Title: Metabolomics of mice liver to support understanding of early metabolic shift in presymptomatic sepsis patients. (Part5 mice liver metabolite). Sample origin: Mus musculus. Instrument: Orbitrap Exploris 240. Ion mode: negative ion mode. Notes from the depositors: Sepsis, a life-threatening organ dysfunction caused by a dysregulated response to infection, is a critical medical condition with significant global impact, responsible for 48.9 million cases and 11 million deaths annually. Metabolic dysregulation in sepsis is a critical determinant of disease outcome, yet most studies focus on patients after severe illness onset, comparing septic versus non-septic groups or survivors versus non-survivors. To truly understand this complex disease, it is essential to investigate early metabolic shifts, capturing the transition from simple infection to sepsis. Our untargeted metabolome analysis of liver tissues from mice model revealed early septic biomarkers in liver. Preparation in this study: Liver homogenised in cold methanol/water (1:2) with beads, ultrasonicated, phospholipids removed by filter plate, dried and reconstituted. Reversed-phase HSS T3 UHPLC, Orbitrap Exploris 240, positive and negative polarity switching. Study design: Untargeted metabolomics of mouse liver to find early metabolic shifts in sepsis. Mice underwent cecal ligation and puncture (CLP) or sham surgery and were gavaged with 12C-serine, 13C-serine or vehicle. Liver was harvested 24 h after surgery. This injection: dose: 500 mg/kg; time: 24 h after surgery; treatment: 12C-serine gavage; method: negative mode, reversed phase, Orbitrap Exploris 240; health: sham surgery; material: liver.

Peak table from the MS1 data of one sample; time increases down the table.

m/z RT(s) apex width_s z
128.035 93 5.8e4 3 -
331.948 93 5.1e4 4 -
315.885 94 2.9e5 3 -
317.882 94 1.7e5 3 -
289.937 94 1.4e5 3 -
325.914 94 1.0e5 4 -
253.131 94 1.0e5 3 -
279.908 94 9.9e4 3 -
335.942 94 7.8e4 3 -
471.935 94 4.7e4 3 -
259.876 96 7.5e4 3 -
215.937 96 6.3e4 4 -
232.939 96 6.3e4 3 -
227.937 96 4.5e4 3 -
125.018 96 3.2e5 3 -
221.902 96 2.2e5 3 -
228.081 96 1.7e5 3 -
257.879 96 1.1e5 3 -
159.011 96 6.7e4 3 -
222.910 96 6.7e4 3 -
177.913 96 6.6e4 4 -
169.008 96 4.9e4 3 -
390.870 96 4.8e4 3 -
207.051 97 1.5e5 3 -
339.838 97 9.0e4 6 1
329.008 97 4.9e4 3 -
160.842 98 3.1e5 6 -
164.836 98 1.1e5 6 -
183.848 98 8.3e4 6 -
185.845 98 6.0e4 4 -
126.881 98 1.1e5 11 -
255.822 98 9.6e4 12 -
219.845 99 1.8e5 12 -
221.842 99 1.4e5 12 -
257.819 99 9.2e4 12 -
102.934 99 6.3e4 8 -
133.907 100 7.0e4 4 -
129.936 101 2.3e5 10 -
249.055 101 1.1e5 6 -
144.923 101 9.8e4 11 -
173.926 101 9.4e4 11 -
228.846 101 8.0e4 12 -
85.947 101 6.4e4 7 -
119.908 101 5.4e4 8 -
230.843 101 4.7e4 11 -
210.879 102 4.6e4 10 -
163.847 104 1.8e5 11 -
133.907 104 9.6e4 4 -
161.850 104 1.9e5 10 -
209.834 104 1.6e5 10 -
123.902 104 1.5e5 18 -
187.874 104 1.5e5 10 -
223.902 104 1.2e5 11 -
238.875 104 1.1e5 11 -
189.871 104 9.6e4 10 -
275.919 104 8.1e4 10 -
213.873 104 7.9e4 10 -
123.878 104 7.8e4 11 -
265.890 104 7.7e4 10 -
165.844 104 7.1e4 10 -
143.884 104 7.0e4 10 -
252.916 104 6.8e4 12 -
283.856 104 6.0e4 10 -
463.794 104 5.1e4 17 -
242.887 104 4.5e4 11 -
199.899 105 1.5e5 11 -
153.913 105 1.3e5 10 -
511.793 105 1.1e5 13 1
465.787 105 8.2e4 13 1
303.912 105 7.3e4 10 -
656.715 105 7.0e4 8 1
201.136 105 6.7e4 4 -
220.909 105 6.3e4 10 -
91.912 105 6.3e4 19 -
155.910 105 4.6e4 10 -
307.856 106 1.2e5 20 -
248.904 106 7.2e4 12 -
141.912 106 5.0e4 19 -
338.859 106 4.5e4 13 -
163.941 106 1.8e5 19 -
179.936 106 1.3e5 19 -
148.879 106 8.0e4 19 -
352.854 106 5.8e4 11 -
169.907 106 4.9e4 12 -
230.115 107 2.7e5 4 -
133.907 107 8.7e4 11 -
293.885 107 8.5e4 10 -
322.045 109 1.6e5 3 -
254.982 109 9.2e4 3 -
102.949 109 2.6e5 5 -
304.869 109 1.8e5 37 1
378.930 109 5.9e4 3 -
278.910 109 4.8e4 3 -
146.931 109 4.5e4 13 -
288.078 110 3.5e5 3 -
262.003 110 3.2e5 3 -
270.010 110 3.0e5 3 -
419.933 110 2.9e5 3 1
361.136 110 2.8e5 3 1
250.965 110 2.7e5 3 -
